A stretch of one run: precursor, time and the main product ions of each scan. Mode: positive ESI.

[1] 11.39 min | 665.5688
productMz: [137.0105, 145.0867, 171.0100, 173.0211, 183.1308, 200.1287, 229.1497, 359.0287, 391.3119, 392.3015, 439.1655, 495.2697, 642.6353, 643.5246, 643.5930, 644.5815, 645.5933, 649.4276, 656.0561, 663.2576, 663.4634, 665.5720]
rel: [2, 1, 5, 1, 1, 1, 1, 1, 2, 1, 1, 1, 1, 1, 4, 1, 2, 1, 1, 1, 3, 100]

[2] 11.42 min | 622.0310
productMz: [117.0912, 233.1678, 245.9361, 246.9230, 247.9314, 254.9321, 287.9498, 288.9350, 289.9434, 290.9336, 329.9611, 353.9618, 413.9757, 455.9871, 475.9948, 479.0089, 539.9988, 558.0167, 619.3665, 619.4194, 620.3826, 622.0279]
rel: [5, 2, 3, 2, 2, 2, 4, 5, 4, 4, 4, 2, 4, 3, 3, 2, 5, 3, 17, 2, 4, 100]

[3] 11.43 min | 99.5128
productMz: [87.9883, 88.0046, 96.0119, 96.9511, 97.0099]
rel: [11, 33, 11, 11, 100]

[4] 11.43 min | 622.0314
productMz: [117.0931, 243.9406, 245.9388, 254.9285, 274.9304, 285.9601, 287.9458, 288.9286, 289.9432, 294.2657, 329.9614, 331.9564, 351.9693, 411.9788, 413.9767, 455.9876, 540.0002, 558.0226, 619.3252, 619.3688, 620.3637, 622.0298]
rel: [5, 4, 3, 2, 2, 2, 2, 3, 4, 2, 2, 2, 3, 2, 3, 3, 3, 4, 3, 13, 3, 100]

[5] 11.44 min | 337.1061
productMz: [100.0759, 115.9637, 125.0216, 176.1095, 185.0947, 282.2792, 289.1385, 295.0831, 335.1556, 335.1822, 335.2172, 335.2616, 335.3054, 337.1047]
rel: [7, 8, 9, 6, 10, 7, 13, 9, 16, 10, 37, 8, 17, 100]

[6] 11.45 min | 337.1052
productMz: [119.0696, 135.1191, 149.1247, 150.1357, 151.0966, 179.0620, 186.8803, 219.1286, 221.2179, 249.1476, 259.0036, 291.1547, 294.2781, 303.9338, 313.0786, 317.1346, 321.3185, 335.0728, 335.1841, 335.2185, 335.2957, 337.1048]
rel: [5, 9, 5, 5, 4, 8, 4, 4, 4, 4, 4, 4, 4, 4, 4, 4, 4, 5, 8, 11, 7, 100]

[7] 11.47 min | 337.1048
productMz: [111.1190, 137.0572, 171.0099, 197.0413, 206.9983, 207.1036, 207.1385, 228.8827, 270.8494, 296.3241, 319.2327, 333.9613, 335.1833, 335.2194, 337.1048]
rel: [6, 7, 4, 4, 4, 6, 6, 4, 6, 4, 6, 4, 9, 26, 100]

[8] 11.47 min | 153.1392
productMz: [115.9593, 153.1398]
rel: [5, 100]

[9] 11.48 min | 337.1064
productMz: [80.9485, 111.1191, 121.0255, 124.1147, 156.1039, 168.1034, 188.9711, 197.0466, 221.1566, 235.0981, 254.1391, 256.9200, 278.1437, 289.1931, 307.1610, 311.9581, 317.1302, 320.2321, 321.2736, 335.2222, 335.2967, 337.1068]
rel: [13, 8, 12, 6, 8, 6, 7, 6, 6, 7, 6, 9, 9, 11, 8, 6, 6, 7, 15, 56, 10, 100]

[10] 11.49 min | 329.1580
productMz: [82.9396, 125.0178, 139.1117, 190.9053, 199.0019, 203.8791, 204.0208, 218.9051, 230.8922, 235.8952, 250.2615, 253.9055, 268.2638, 281.9018, 282.2820, 282.8908, 283.1516, 283.8978, 304.8799, 311.2230, 327.1741, 329.1582]
rel: [10, 11, 12, 7, 12, 7, 14, 8, 9, 7, 8, 22, 12, 14, 8, 9, 12, 9, 7, 7, 9, 100]

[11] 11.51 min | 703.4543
productMz: [119.0857, 125.0033, 137.1065, 163.1199, 184.0294, 184.0737, 185.0759, 186.0787, 264.1817, 296.8669, 375.1677, 407.2983, 434.2858, 602.4401, 611.5472, 622.0349, 662.2925, 683.4551, 699.9550, 700.3752, 700.5314, 703.4557]
rel: [2, 9, 2, 3, 2, 79, 7, 5, 3, 3, 3, 2, 3, 4, 3, 4, 2, 3, 5, 5, 6, 100]

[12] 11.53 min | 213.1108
productMz: [125.1118, 126.0970, 128.9032, 130.0873, 135.0934, 145.0457, 186.1278, 195.1068, 213.1107]
rel: [8, 10, 10, 34, 11, 7, 6, 8, 100]

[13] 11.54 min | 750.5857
productMz: [129.0711, 159.1133, 221.2471, 233.1772, 266.2859, 279.2661, 354.2804, 364.2667, 365.2717, 385.2754, 386.2781, 508.2802, 566.5443, 584.5628, 585.5605, 607.5132, 608.5190, 609.5333, 610.5341, 747.4808, 748.5308, 750.5867]
rel: [1, 1, 1, 1, 2, 2, 1, 7, 2, 19, 5, 1, 1, 1, 1, 5, 3, 2, 1, 2, 13, 100]

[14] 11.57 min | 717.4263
productMz: [95.0847, 151.1122, 175.1401, 193.1596, 200.1310, 201.1263, 208.1380, 311.2593, 441.2175, 442.2255, 497.1908, 497.2794, 498.2821, 499.2772, 537.2692, 575.4288, 575.5008, 576.5067, 577.5084, 663.1104, 715.0734, 717.4250]
rel: [4, 4, 3, 6, 3, 4, 3, 4, 13, 4, 3, 81, 30, 6, 3, 6, 34, 23, 5, 4, 5, 100]

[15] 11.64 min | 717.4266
productMz: [117.0885, 121.0944, 151.1134, 161.1348, 239.2411, 258.1583, 263.2357, 271.0955, 306.2715, 372.2375, 441.2276, 497.2727, 498.2851, 500.2950, 529.6925, 575.5040, 576.5090, 577.5107, 621.4024, 691.0594, 713.5804, 717.4262]
rel: [5, 4, 8, 4, 6, 5, 9, 4, 5, 4, 7, 33, 11, 4, 4, 100, 26, 8, 4, 4, 5, 38]

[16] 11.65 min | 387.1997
productMz: [80.9482, 83.0854, 86.9223, 92.9267, 150.1358, 178.8832, 220.0197, 220.0596, 239.9794, 247.9740, 249.1693, 279.0245, 283.1399, 294.9546, 313.1784, 341.1863, 345.0119, 346.9782, 349.2683, 385.1899, 385.2603, 387.2017]
rel: [12, 8, 7, 6, 6, 8, 7, 7, 6, 6, 6, 9, 7, 6, 8, 13, 7, 6, 6, 6, 50, 100]

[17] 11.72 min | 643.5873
productMz: [81.0303, 117.0903, 137.0096, 139.0171, 153.0007, 155.0197, 171.0137, 186.1194, 215.1450, 233.1761, 247.8325, 310.2151, 391.2778, 391.3090, 392.3035, 400.2668, 570.8599, 640.4044, 640.9169, 641.4218, 641.9182, 643.5917]
rel: [25, 18, 65, 15, 16, 36, 100, 14, 17, 19, 18, 15, 21, 71, 13, 13, 17, 64, 59, 27, 18, 92]

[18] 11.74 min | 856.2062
productMz: [223.0628, 224.0620, 225.0447, 225.0605, 285.0125, 287.0116, 299.0648, 300.0638, 301.0565, 355.0708, 356.0761, 357.0700, 358.0668, 371.1033, 372.1016, 373.0959, 430.0853, 446.1238, 447.1225, 852.2446, 853.2428, 856.2080]
rel: [23, 11, 17, 14, 21, 13, 43, 20, 24, 40, 25, 46, 15, 38, 24, 22, 13, 19, 15, 16, 21, 100]

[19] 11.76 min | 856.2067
productMz: [223.0665, 225.0447, 286.0095, 297.0816, 298.0856, 299.0668, 300.0617, 301.0596, 355.0717, 356.0696, 357.0710, 358.0667, 360.0334, 371.1019, 372.1019, 373.0994, 447.1123, 448.1185, 852.2316, 852.5366, 853.2550, 856.2064]
rel: [11, 14, 20, 19, 14, 17, 18, 16, 24, 44, 42, 18, 23, 29, 35, 61, 25, 11, 13, 20, 20, 100]

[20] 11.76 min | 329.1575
productMz: [80.9476, 117.9902, 127.0775, 146.0800, 151.0031, 162.9041, 168.0494, 193.0056, 199.0811, 207.1125, 230.8921, 245.8846, 263.8956, 281.9026, 282.9124, 285.8245, 286.3131, 287.3225, 288.8258, 293.1112, 304.9085, 329.1580]
rel: [18, 10, 9, 10, 11, 10, 12, 10, 15, 11, 10, 9, 18, 25, 10, 11, 11, 17, 12, 21, 9, 100]

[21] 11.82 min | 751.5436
productMz: [133.1028, 171.1136, 175.1516, 361.2759, 362.2730, 363.3018, 364.2639, 385.2772, 386.2753, 390.2763, 495.2899, 568.5051, 607.5018, 608.5104, 609.5278, 610.5237, 611.5280, 692.5061, 747.5082, 748.5151, 749.5164, 751.5398]
rel: [4, 4, 4, 24, 8, 5, 8, 20, 6, 8, 4, 4, 5, 4, 56, 30, 7, 5, 11, 45, 16, 100]

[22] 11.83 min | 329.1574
productMz: [105.0409, 118.9634, 151.1477, 158.9672, 192.0164, 200.8905, 214.9712, 230.8938, 231.1777, 236.8942, 243.7291, 252.9115, 253.9075, 263.8916, 271.1088, 279.9042, 281.9072, 293.2159, 306.9059, 327.0905, 327.1808, 329.1575]
rel: [8, 8, 10, 19, 9, 10, 9, 13, 17, 7, 11, 8, 8, 18, 9, 11, 13, 8, 8, 10, 15, 100]

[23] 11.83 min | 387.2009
productMz: [96.0901, 220.0087, 270.1454, 275.2777, 284.8163, 300.7878, 317.1195, 326.7859, 338.3383, 339.3288, 339.3548, 341.2009, 349.2702, 368.2501, 385.1692, 385.2678, 387.2023]
rel: [5, 5, 4, 6, 5, 8, 4, 5, 5, 5, 9, 19, 6, 4, 7, 39, 100]

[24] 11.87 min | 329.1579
productMz: [90.9746, 149.0563, 149.1212, 158.9673, 170.9963, 190.8995, 220.0174, 227.0724, 230.8885, 253.9035, 262.8968, 265.8998, 272.2183, 282.8951, 283.1520, 283.2891, 284.8095, 286.9067, 304.6711, 310.2007, 327.1534, 329.1559]
rel: [8, 7, 8, 9, 7, 7, 6, 10, 11, 7, 11, 7, 7, 7, 6, 10, 15, 8, 7, 8, 21, 100]

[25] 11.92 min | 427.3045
productMz: [89.0180, 89.0587, 101.0646, 117.9574, 135.0824, 136.9813, 139.1460, 141.1656, 219.1339, 232.9546, 355.8108, 362.2474, 362.7893, 365.1871, 381.8784, 391.2848, 398.2232, 411.1472, 424.4408, 425.2172, 425.3416, 427.3033]
rel: [4, 5, 4, 4, 4, 5, 7, 6, 4, 4, 4, 4, 5, 4, 6, 6, 4, 6, 6, 13, 13, 100]

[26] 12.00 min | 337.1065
productMz: [121.1016, 131.0011, 142.0688, 148.9380, 150.9758, 160.0365, 169.0460, 180.1784, 181.0488, 191.1077, 202.0908, 208.9155, 221.1515, 296.2878, 310.7917, 319.2516, 319.2905, 321.3179, 335.1758, 335.2244, 335.3078, 337.1043]
rel: [8, 8, 9, 7, 7, 8, 7, 12, 8, 6, 6, 13, 13, 7, 8, 10, 7, 8, 14, 36, 16, 100]

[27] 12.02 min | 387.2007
productMz: [80.9488, 90.9767, 140.0321, 140.1772, 149.9873, 195.9341, 208.9550, 269.3137, 273.1053, 311.2285, 312.1843, 321.8155, 322.3250, 339.0292, 339.3484, 340.3618, 341.1973, 374.8262, 385.1507, 385.2573, 385.2971, 387.2000]
rel: [5, 4, 3, 4, 10, 4, 4, 6, 6, 6, 4, 5, 4, 6, 8, 5, 10, 4, 5, 35, 5, 100]

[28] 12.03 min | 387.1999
productMz: [80.9472, 82.9360, 116.9718, 133.9750, 165.0822, 208.1592, 216.0801, 220.0139, 288.0578, 299.0622, 309.1367, 337.2327, 341.1943, 345.0212, 349.1417, 349.2527, 375.8135, 384.2818, 385.2150, 385.2591, 385.3686, 387.1990]
rel: [4, 4, 3, 4, 5, 4, 4, 7, 3, 8, 5, 4, 15, 4, 6, 4, 4, 4, 7, 36, 6, 100]

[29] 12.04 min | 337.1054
productMz: [90.9782, 91.9319, 153.0927, 163.1471, 167.0786, 167.0985, 178.1026, 184.8922, 190.9720, 191.8991, 198.9969, 270.9839, 280.2597, 283.1798, 291.1713, 296.8603, 314.9648, 319.2862, 335.1588, 335.1933, 335.2276, 337.1079]
rel: [3, 4, 4, 4, 4, 3, 4, 3, 3, 3, 3, 5, 3, 3, 3, 3, 3, 6, 5, 3, 9, 100]

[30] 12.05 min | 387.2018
productMz: [80.9460, 163.1453, 190.0548, 198.0659, 225.1329, 248.9935, 258.8286, 283.1515, 297.0924, 310.1984, 320.8884, 329.1807, 335.2772, 339.3428, 341.1974, 343.2108, 345.0167, 353.1911, 384.9841, 385.1812, 385.2574, 387.2004]
rel: [5, 7, 9, 5, 5, 5, 5, 5, 5, 5, 5, 6, 5, 5, 10, 6, 5, 5, 7, 5, 33, 100]

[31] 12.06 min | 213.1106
productMz: [111.1204, 130.0854, 131.0899, 133.9345, 133.9720, 195.1385, 203.9943, 213.1122]
rel: [8, 58, 16, 11, 5, 5, 5, 100]

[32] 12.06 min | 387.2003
productMz: [80.9485, 111.1153, 111.1441, 217.0488, 220.8647, 237.9677, 252.8749, 339.2548, 339.3405, 342.0213, 342.1954, 350.2564, 357.2095, 369.9325, 370.3754, 371.2004, 384.2225, 384.3085, 385.1383, 385.1917, 385.2513, 387.2003]
rel: [12, 7, 12, 5, 5, 8, 5, 6, 8, 6, 6, 6, 13, 5, 7, 4, 6, 4, 4, 14, 61, 100]

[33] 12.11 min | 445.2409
productMz: [111.0835, 116.9643, 143.9962, 151.1163, 152.0365, 197.0138, 206.0337, 206.9035, 208.9168, 217.0981, 228.0573, 234.1570, 244.1201, 266.1218, 347.1350, 384.0280, 400.2033, 412.3015, 443.2675, 443.3135, 443.3549, 445.2426]
rel: [7, 6, 6, 7, 6, 7, 9, 8, 5, 8, 5, 6, 5, 8, 6, 5, 7, 5, 9, 15, 16, 100]

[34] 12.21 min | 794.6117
productMz: [167.9818, 185.9893, 252.2701, 253.2762, 264.2702, 265.2730, 282.2805, 512.3225, 600.5670, 601.5890, 618.5892, 619.5657, 619.6033, 636.5969, 747.4816, 780.6292, 781.6408, 791.5226, 792.0361, 792.5456, 793.0333, 794.6125]
rel: [1, 2, 3, 1, 13, 3, 2, 2, 5, 2, 4, 1, 1, 2, 2, 9, 1, 2, 1, 2, 1, 100]

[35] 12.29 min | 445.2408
productMz: [90.9765, 147.9677, 150.0458, 209.0375, 216.9255, 218.9177, 309.2040, 317.0984, 342.1997, 387.1954, 399.2373, 399.2731, 402.0121, 412.0225, 427.7863, 429.0974, 432.4268, 442.2572, 443.1263, 443.2638, 443.3351, 445.2430]
rel: [5, 6, 5, 6, 6, 5, 7, 5, 5, 5, 16, 7, 5, 7, 7, 9, 5, 5, 5, 11, 45, 100]

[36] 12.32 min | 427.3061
productMz: [90.9782, 123.0826, 155.1416, 158.9884, 161.1092, 163.0433, 165.0950, 172.1758, 173.1734, 184.1322, 191.9014, 241.0894, 256.2574, 280.1697, 357.2032, 379.1961, 424.4476, 425.2125, 425.3039, 425.3344, 425.4553, 427.3061]
rel: [5, 6, 4, 4, 5, 4, 4, 5, 5, 4, 3, 3, 4, 3, 5, 3, 34, 9, 6, 4, 14, 100]

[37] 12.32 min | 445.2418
productMz: [135.0110, 177.1376, 185.0502, 216.9321, 220.9811, 222.1113, 226.1245, 233.9704, 255.0741, 291.7304, 341.1933, 354.1712, 368.1552, 399.2380, 427.7926, 427.8176, 433.3343, 443.2105, 443.2451, 443.2797, 443.3327, 445.2421]
rel: [5, 5, 4, 4, 5, 7, 9, 5, 7, 5, 9, 5, 5, 12, 4, 4, 7, 8, 6, 11, 20, 100]

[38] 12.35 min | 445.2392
productMz: [82.9431, 118.0826, 139.0747, 161.0178, 173.9196, 187.0266, 218.8660, 226.1443, 313.1756, 315.1367, 326.9990, 341.1999, 360.0344, 399.2346, 401.2192, 401.8622, 422.4256, 428.2833, 428.8069, 442.2972, 443.3289, 445.2439]
rel: [4, 3, 3, 4, 3, 4, 3, 4, 3, 3, 3, 5, 5, 3, 4, 4, 6, 6, 4, 7, 41, 100]

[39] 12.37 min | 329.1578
productMz: [158.9617, 210.0866, 212.8784, 217.8887, 233.8861, 234.9002, 235.8928, 242.8715, 245.8834, 258.8910, 263.8943, 281.9026, 282.9019, 283.1472, 283.1669, 283.9045, 286.9053, 286.9922, 310.3006, 326.8824, 327.2100, 329.1609]
rel: [5, 5, 6, 5, 5, 9, 11, 8, 11, 6, 12, 5, 5, 9, 9, 4, 12, 7, 5, 6, 6, 100]

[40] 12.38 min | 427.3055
productMz: [90.9803, 135.0051, 163.0049, 165.0836, 167.0564, 200.1981, 201.9887, 207.0424, 209.9180, 213.0749, 224.2318, 259.9692, 311.0239, 363.0352, 374.2913, 422.1807, 424.4513, 425.0755, 425.2127, 425.2784, 425.3037, 427.3058]
rel: [6, 4, 5, 6, 4, 6, 6, 4, 4, 4, 6, 5, 4, 4, 5, 8, 10, 5, 14, 5, 6, 100]

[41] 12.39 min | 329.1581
productMz: [158.9610, 160.9649, 182.8768, 190.8960, 196.0231, 217.8859, 225.1178, 230.8895, 235.8935, 246.8798, 255.9138, 263.8929, 265.8831, 283.1500, 291.0735, 291.2579, 293.2063, 308.0183, 327.0496, 327.2238, 327.2743, 329.1581]
rel: [6, 6, 7, 6, 6, 9, 7, 4, 6, 5, 6, 14, 7, 5, 7, 9, 6, 5, 6, 10, 9, 100]

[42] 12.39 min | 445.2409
productMz: [107.9697, 135.1181, 177.0157, 188.0233, 202.8978, 216.8986, 220.0324, 281.0996, 322.2171, 343.1950, 353.2213, 399.1054, 399.2400, 400.2366, 400.3271, 400.7985, 401.2441, 410.3995, 442.3000, 443.2777, 443.3419, 445.2426]
rel: [4, 3, 6, 4, 5, 3, 4, 8, 5, 4, 4, 4, 15, 8, 4, 3, 4, 3, 4, 5, 27, 100]

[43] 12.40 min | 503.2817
productMz: [165.9257, 190.9064, 273.8854, 288.8446, 312.0751, 332.9432, 334.9660, 338.9788, 364.9986, 415.2149, 417.9744, 455.9442, 457.2720, 458.2886, 461.7828, 492.3105, 500.2743, 500.3433, 501.3131, 501.3614, 501.7514, 503.2851]
rel: [7, 6, 6, 7, 6, 5, 5, 5, 5, 6, 6, 5, 5, 8, 5, 6, 5, 7, 8, 16, 10, 100]

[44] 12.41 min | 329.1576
productMz: [80.9420, 97.1048, 147.0911, 158.9581, 170.0564, 213.0354, 219.8983, 225.1101, 235.8967, 253.9062, 258.9057, 263.8911, 265.8905, 281.9041, 287.3176, 289.0997, 289.2093, 327.0817, 327.1377, 327.2156, 327.2361, 329.1602]
rel: [7, 10, 7, 7, 7, 6, 5, 7, 18, 6, 13, 15, 7, 16, 6, 7, 7, 8, 8, 7, 7, 100]

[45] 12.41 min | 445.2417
productMz: [117.9641, 154.9715, 165.0256, 166.1938, 169.0809, 216.8911, 229.1066, 229.9982, 316.1592, 318.9554, 341.1925, 399.2294, 399.2617, 403.4227, 421.3661, 426.3358, 427.7968, 437.9852, 443.2529, 443.2869, 443.3356, 445.2438]
rel: [5, 3, 4, 5, 3, 4, 4, 4, 3, 3, 4, 8, 5, 7, 4, 6, 4, 5, 4, 9, 25, 100]

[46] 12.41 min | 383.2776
productMz: [82.9470, 101.0213, 132.0133, 145.0462, 162.9989, 173.0962, 184.9819, 191.9033, 216.9289, 261.1376, 278.9450, 319.9858, 336.2845, 337.2887, 338.3443, 340.8677, 341.1960, 363.7802, 381.1651, 381.2526, 381.3239, 383.2740]
rel: [8, 11, 6, 10, 8, 7, 6, 6, 8, 7, 7, 7, 7, 7, 14, 6, 17, 9, 6, 10, 8, 100]

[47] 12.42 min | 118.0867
productMz: [113.0146, 118.0865]
rel: [4, 100]

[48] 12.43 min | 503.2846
productMz: [143.1464, 154.0573, 157.0177, 221.1129, 270.9730, 284.8192, 285.7056, 309.1409, 330.2804, 334.9531, 339.1075, 382.0125, 396.1317, 399.2278, 408.9754, 457.2965, 466.9401, 498.2293, 500.3298, 500.4729, 501.3280, 503.2821]
rel: [4, 3, 3, 3, 4, 3, 6, 5, 3, 4, 5, 4, 5, 3, 3, 7, 4, 3, 4, 5, 10, 100]

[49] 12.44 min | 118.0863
productMz: [116.9713, 117.0644, 117.9621, 117.9790, 118.0865]
rel: [10, 3, 5, 10, 100]

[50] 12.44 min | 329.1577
productMz: [80.9462, 90.9744, 162.9523, 194.8703, 197.1542, 230.8890, 235.8952, 253.8889, 260.8840, 262.9196, 263.8904, 271.2249, 275.1926, 282.9000, 283.1668, 307.2053, 327.2628, 329.1584]
rel: [12, 7, 3, 5, 5, 3, 4, 3, 6, 5, 11, 5, 4, 9, 7, 4, 5, 100]

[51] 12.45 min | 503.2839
productMz: [165.9268, 184.8909, 184.9852, 185.8779, 262.2180, 330.9637, 362.3520, 367.1853, 399.2005, 399.2446, 427.3275, 453.8326, 457.2826, 458.2796, 460.9195, 470.3034, 477.9921, 478.9771, 500.4910, 500.7988, 501.3185, 503.2857]
rel: [4, 5, 3, 4, 4, 3, 3, 3, 3, 5, 3, 5, 8, 3, 3, 4, 3, 4, 5, 11, 8, 100]

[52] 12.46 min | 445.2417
productMz: [167.0364, 178.0503, 184.0659, 195.0073, 212.0184, 249.1438, 272.1996, 302.3736, 340.0286, 341.1970, 371.2230, 396.9727, 399.0517, 399.2436, 419.9839, 429.1196, 441.3005, 442.3168, 443.2015, 443.2966, 443.3364, 445.2430]
rel: [4, 4, 5, 4, 4, 4, 4, 4, 4, 3, 3, 3, 5, 10, 5, 3, 3, 4, 4, 7, 45, 100]

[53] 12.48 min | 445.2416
productMz: [90.9728, 113.0268, 134.0199, 140.0688, 152.9952, 190.0024, 215.1863, 234.9868, 240.8524, 254.9906, 261.0986, 300.1227, 329.7863, 357.1910, 399.2375, 399.8735, 400.2422, 443.2561, 443.3294, 445.2406]
rel: [4, 3, 5, 5, 4, 3, 4, 4, 4, 3, 5, 4, 3, 2, 11, 4, 5, 9, 27, 100]

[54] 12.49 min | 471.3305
productMz: [80.9499, 90.9756, 183.0901, 284.8216, 291.0304, 297.1119, 306.8088, 333.2162, 340.1272, 340.7729, 428.9879, 469.3376, 471.3290]
rel: [4, 4, 4, 5, 4, 4, 8, 3, 4, 4, 11, 8, 100]

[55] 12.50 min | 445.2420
productMz: [109.0950, 157.0157, 158.9624, 195.1142, 204.9071, 220.9750, 254.0415, 306.8877, 324.2538, 325.6998, 391.1961, 397.9012, 399.2419, 399.3125, 400.2320, 416.7737, 422.8811, 442.3280, 443.0890, 443.2786, 443.3347, 445.2402]
rel: [4, 4, 4, 3, 5, 4, 4, 4, 5, 6, 6, 7, 7, 4, 7, 5, 4, 7, 4, 4, 35, 100]

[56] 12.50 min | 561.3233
productMz: [144.9994, 160.0130, 225.0692, 280.0631, 282.2771, 283.8235, 310.3191, 313.8767, 396.7141, 441.1522, 515.3188, 516.3413, 525.2844, 539.9536, 542.2872, 543.4019, 558.5206, 558.6164, 559.3809, 559.4496, 559.5154, 561.3261]
rel: [4, 3, 4, 4, 8, 4, 4, 3, 4, 4, 6, 5, 4, 3, 4, 3, 3, 4, 79, 4, 34, 100]

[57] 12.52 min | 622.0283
productMz: [87.0444, 121.0117, 182.1237, 215.1583, 267.9545, 284.8194, 299.7424, 307.9671, 330.9535, 366.4153, 391.3037, 393.9713, 455.0187, 478.0105, 539.9981, 556.0127, 558.0248, 573.3553, 612.0321, 619.3661, 620.3706, 622.0261]
rel: [3, 3, 4, 3, 5, 4, 4, 4, 4, 4, 4, 6, 4, 5, 5, 4, 4, 4, 3, 74, 29, 100]

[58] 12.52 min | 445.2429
productMz: [94.0385, 180.1126, 216.9303, 240.7938, 284.8161, 319.2013, 320.0193, 336.7955, 341.2010, 342.3701, 359.0222, 381.2052, 399.2393, 400.2473, 401.2471, 415.7750, 426.3926, 443.2184, 443.2983, 443.3362, 443.3873, 445.2416]
rel: [5, 6, 6, 6, 8, 5, 5, 6, 4, 5, 4, 4, 14, 5, 4, 5, 5, 4, 15, 34, 7, 100]

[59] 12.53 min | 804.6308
productMz: [87.0452, 125.0008, 147.1149, 157.0400, 166.1301, 182.9740, 184.0723, 184.8856, 186.1252, 203.0485, 223.0719, 229.1406, 258.1669, 397.2396, 438.0060, 620.5645, 642.5724, 767.4801, 801.8973, 802.5350, 802.8890, 804.6354]
rel: [7, 2, 2, 2, 2, 2, 17, 2, 2, 3, 2, 2, 4, 2, 2, 2, 4, 2, 2, 2, 3, 100]

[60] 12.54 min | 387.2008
productMz: [137.0928, 190.8972, 220.0232, 229.1252, 233.9582, 286.9454, 309.2419, 317.1421, 327.0798, 341.1951, 346.9801, 385.1735, 385.2580, 385.2980, 387.1988]
rel: [5, 4, 4, 4, 5, 4, 3, 3, 3, 5, 3, 3, 23, 18, 100]

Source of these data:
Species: Mus musculus
MS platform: Bruker impact HD (Q-TOF)
Study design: Metabolomics of maternal and fetal tissues and biofluids in a mouse maternal immune stimulation (MIA) model at embryonic day 17.5. Dams were injected with saline or poly(I:C), and many organs were sampled to study the fetomaternal metabolome and the microbiome's role.
Preparation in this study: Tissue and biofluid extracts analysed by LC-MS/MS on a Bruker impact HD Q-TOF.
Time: embryonic day 17.5
Treatment: saline (vehicle control)
Material: maternal brain
Dataset: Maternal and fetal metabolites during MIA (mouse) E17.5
